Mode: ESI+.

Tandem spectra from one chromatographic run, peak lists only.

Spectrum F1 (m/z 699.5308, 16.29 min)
m/z|Relative (%)
216.9250|19
225.0527|18
225.0628|14
226.9517|100
226.9892|9
232.9046|7
265.0606|7
288.9156|10
288.9330|12
294.9491|8
362.9274|31
430.9136|61
498.9083|18
566.8812|9

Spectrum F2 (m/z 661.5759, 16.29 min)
m/z|Relative (%)
200.9538|18
225.0544|35
226.9506|100
226.9811|9
255.2070|10
288.9333|12
294.9514|9
361.0319|11
361.9925|8
386.9672|7
404.9055|7
430.9189|9
495.2659|11
618.9175|8

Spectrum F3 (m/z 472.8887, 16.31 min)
m/z|Relative (%)
199.9930|11
200.9519|100
216.9207|15
225.0492|48
226.9525|55
230.9157|11
267.1144|18
293.0446|16
294.9182|18
336.9236|40
338.9322|17
338.9745|11
393.3047|11
395.1367|11

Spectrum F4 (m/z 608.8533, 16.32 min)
m/z|Relative (%)
200.9549|62
225.0521|33
225.0631|12
226.9536|72
257.2407|13
311.0417|19
319.8912|12
336.9309|100
361.0250|25
362.9219|16
404.9166|66
472.9003|18
540.8888|14
540.9241|14

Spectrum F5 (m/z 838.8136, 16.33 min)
m/z|Relative (%)
216.9247|7
225.0543|12
226.9506|100
288.9254|5
294.9396|6
361.0343|5
362.9292|25
430.9104|16
430.9317|4
498.9076|5
566.8890|12
634.8675|5
702.8592|17
703.8681|4

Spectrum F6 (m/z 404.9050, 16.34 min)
m/z|Relative (%)
200.9525|100
200.9685|15
211.0592|9
225.0618|10
226.9505|12
311.0551|8
314.8736|9
329.0903|8
335.9964|10
339.0309|9
339.0844|9
346.0741|9
380.0215|8
389.7214|8

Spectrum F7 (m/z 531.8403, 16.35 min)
m/z|Relative (%)
200.9534|31
225.0527|20
226.9522|100
226.9788|11
262.9249|11
326.8946|12
329.2209|19
330.9113|12
361.0192|15
361.0323|16
394.8849|11
426.7956|14
430.9107|17
471.8004|18

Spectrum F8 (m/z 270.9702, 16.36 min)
m/z|Relative (%)
203.0723|18
205.0732|14
213.0408|31
214.1752|18
225.0543|100
226.1533|16
236.1863|17
237.1849|19
240.2335|16
253.1630|19
254.0918|21
255.2302|22
266.0792|19
269.2498|16

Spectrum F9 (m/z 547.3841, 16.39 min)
m/z|Relative (%)
225.0543|27
226.9522|67
272.9441|12
305.1406|100
305.1673|11
306.1393|22
318.7879|8
323.1393|15
323.1527|7
361.0284|9
362.9238|7
365.1347|10
471.8004|13
489.8066|7

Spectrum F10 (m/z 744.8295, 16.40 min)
m/z|Relative (%)
200.9504|30
216.9251|11
225.0540|15
225.0579|13
226.0515|9
226.9506|100
226.9747|10
242.9249|9
336.9361|9
362.9264|12
430.9152|10
472.9072|15
540.8976|9
564.9893|10

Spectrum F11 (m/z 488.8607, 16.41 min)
m/z|Relative (%)
209.0801|7
216.9222|34
218.9184|13
220.9465|9
225.0496|8
226.9535|100
270.9791|10
284.9585|7
293.0473|7
327.0550|7
336.9276|8
362.9308|8
365.0659|7
444.9732|10

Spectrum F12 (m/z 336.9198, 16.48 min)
m/z|Relative (%)
197.0317|20
202.0048|29
208.9628|20
213.9265|23
223.8571|20
224.1412|20
225.0588|100
226.2131|25
252.8635|24
275.0098|21
278.9075|21
293.9716|22
317.1949|29
320.1762|29

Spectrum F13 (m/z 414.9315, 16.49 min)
m/z|Relative (%)
210.9748|29
225.0575|23
226.9504|100
260.9182|19
277.0638|38
277.9292|21
288.9255|28
326.7977|19
341.2018|22
346.0741|19
353.1150|19
387.9807|78
413.2634|25
413.2858|45

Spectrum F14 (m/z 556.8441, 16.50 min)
m/z|Relative (%)
200.9550|9
216.9250|21
225.0523|29
226.0566|9
226.9507|100
227.9576|8
334.9346|11
352.8978|29
354.8806|7
354.8957|10
361.0230|11
371.2256|16
420.8998|8
430.9153|9

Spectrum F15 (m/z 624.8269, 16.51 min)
m/z|Relative (%)
200.9519|22
216.9245|28
225.0529|41
226.9515|100
226.9742|15
301.2204|13
327.0207|14
361.0201|14
362.9224|28
418.8881|13
420.8860|34
430.9089|10
488.8724|14
556.8737|16

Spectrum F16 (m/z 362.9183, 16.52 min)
m/z|Relative (%)
203.0679|5
206.8747|8
208.8809|5
224.9211|6
225.0511|53
225.0643|19
226.0543|8
226.9507|100
249.8952|7
276.1152|6
283.1365|6
296.8685|5
332.1011|7
333.2801|6

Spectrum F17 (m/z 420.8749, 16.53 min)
m/z|Relative (%)
216.9235|100
218.9187|30
226.9497|96
227.9557|15
239.1575|13
244.9615|12
263.1210|12
287.7920|12
299.0167|12
327.0148|16
363.2781|14
372.9761|17
404.1829|12
419.3320|12

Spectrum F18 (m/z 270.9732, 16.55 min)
m/z|Relative (%)
202.9894|18
203.0701|14
204.0726|17
220.1416|17
225.0522|100
226.0750|17
227.1488|13
236.0758|15
237.0529|14
237.1142|19
239.0841|17
254.3115|14
256.2618|33
269.1292|15

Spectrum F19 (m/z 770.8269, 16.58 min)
m/z|Relative (%)
225.0546|15
226.9509|100
227.9441|4
361.0286|9
362.9249|12
420.8843|4
429.0132|5
430.9141|21
446.8890|4
498.9003|17
499.9091|4
566.8847|5
634.8789|9
702.9930|4

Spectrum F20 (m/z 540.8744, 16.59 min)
m/z|Relative (%)
200.9519|100
225.0529|14
226.9511|52
267.0973|14
270.9764|19
327.2028|44
330.8412|16
335.0308|16
336.9281|90
336.9485|19
361.0242|16
404.9122|20
404.9209|23
472.9108|14

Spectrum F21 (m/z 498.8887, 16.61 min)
m/z|Relative (%)
225.0531|19
226.0541|3
226.9521|100
226.9730|15
227.9583|2
265.0439|4
265.0552|2
283.1719|4
293.0381|6
294.9384|11
361.0257|10
361.0641|2
362.9294|17
430.9127|3

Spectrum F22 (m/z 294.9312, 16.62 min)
m/z|Relative (%)
201.0421|9
203.0745|9
203.1443|10
221.1204|15
225.0535|100
225.1507|10
226.0106|12
226.0570|19
226.9489|92
227.0220|11
227.1904|8
252.9657|14
254.8904|10
293.2084|8

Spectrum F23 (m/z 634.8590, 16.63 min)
m/z|Relative (%)
225.0536|26
225.0830|5
226.0870|4
226.9516|100
226.9852|8
227.9584|4
315.0316|4
361.0275|14
362.0317|4
362.9272|61
430.9123|46
431.9157|6
498.9001|13
566.8875|8

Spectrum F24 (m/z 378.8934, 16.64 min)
m/z|Relative (%)
195.1245|39
205.8763|12
208.8835|22
214.9869|13
225.0520|16
226.8931|22
232.0809|18
254.8916|37
269.8706|14
271.8886|14
295.9314|24
322.9192|19
337.9732|100
337.9821|76

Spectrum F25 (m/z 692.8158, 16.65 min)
m/z|Relative (%)
200.9510|7
216.9209|10
216.9424|8
225.0504|36
226.9510|100
227.9548|7
247.0400|8
288.9195|15
352.8997|16
361.0291|13
420.8889|28
430.9164|17
508.9247|7
556.8611|8

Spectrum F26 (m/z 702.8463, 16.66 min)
m/z|Relative (%)
200.9522|4
225.0509|12
225.0621|6
226.9520|100
226.9918|4
227.9550|5
293.0467|4
361.0283|22
362.9275|29
430.9147|67
430.9455|6
498.8865|8
498.9083|13
566.8856|17

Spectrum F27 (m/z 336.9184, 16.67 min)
m/z|Relative (%)
208.8854|23
216.1129|23
225.0557|100
226.8744|27
234.9388|23
237.9470|26
245.1233|84
247.1297|24
254.9515|27
255.8885|23
264.9567|24
285.1079|28
305.9547|24
322.9652|24

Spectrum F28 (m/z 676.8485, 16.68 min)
m/z|Relative (%)
200.9520|71
225.0525|32
226.9526|100
226.9734|18
265.0464|18
336.9296|16
361.0269|17
362.9268|28
381.3500|41
404.9174|23
430.9081|26
472.9041|30
495.2679|22
663.4644|23

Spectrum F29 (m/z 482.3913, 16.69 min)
m/z|Relative (%)
210.9817|13
225.0560|22
226.9529|68
226.9689|16
258.9618|11
283.1738|100
283.2010|15
284.9897|13
285.0287|10
288.9289|13
301.1440|11
361.0379|13
367.0584|15
444.9716|12

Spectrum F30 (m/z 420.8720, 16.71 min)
m/z|Relative (%)
198.9537|15
215.9981|15
216.9240|93
217.0049|13
217.9237|23
225.0548|50
226.9493|100
227.9589|13
234.9433|19
245.1228|17
287.1950|16
301.2041|13
354.9382|12
361.3288|12
